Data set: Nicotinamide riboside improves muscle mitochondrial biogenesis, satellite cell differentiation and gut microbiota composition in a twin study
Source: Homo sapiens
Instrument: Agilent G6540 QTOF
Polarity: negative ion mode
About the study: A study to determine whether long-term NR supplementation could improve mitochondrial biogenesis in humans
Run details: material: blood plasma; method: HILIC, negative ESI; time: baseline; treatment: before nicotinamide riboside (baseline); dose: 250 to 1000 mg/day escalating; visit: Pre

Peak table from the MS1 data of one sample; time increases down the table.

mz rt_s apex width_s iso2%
478.998 95 1.0e3 11 -
606.998 95 8.4e2 33 -
452.999 96 1.1e3 7 -
431.001 96 1.0e3 10 -
254.991 96 9.1e2 5 -
304.997 96 8.9e2 10 -
813.005 96 8.6e2 29 -
382.999 96 1.0e3 11 -
296.998 96 1.0e3 17 -
597.000 96 9.8e2 10 -
439.001 96 9.5e2 3 -
645.009 96 8.4e2 4 -
556.993 96 8.4e2 7 -
502.986 96 8.3e2 3 -
709.001 96 8.2e2 6 -
423.002 97 1.1e3 13 -
314.988 97 9.1e2 7 -
699.012 97 9.0e2 6 -
550.997 97 8.9e2 11 -
831.005 97 8.5e2 4 -
501.000 98 1.0e3 7 -
537.003 98 8.5e2 6 -
518.988 98 8.1e2 6 -
302.992 98 1.1e3 12 -
396.998 98 9.1e2 4 -
651.001 98 9.0e2 6 -
462.995 99 1.2e3 13 -
558.999 99 1.0e3 21 -
716.996 99 8.3e2 11 -
783.002 99 8.3e2 23 -
529.002 99 8.7e2 7 -
576.998 99 8.4e2 9 -
334.994 100 1.2e3 15 -
402.997 100 1.0e3 13 -
424.997 100 9.8e2 20 -
493.158 100 9.8e2 2 -
552.991 100 9.1e2 6 -
797.002 100 8.6e2 12 -
446.994 101 9.8e2 19 -
416.995 101 8.9e2 9 -
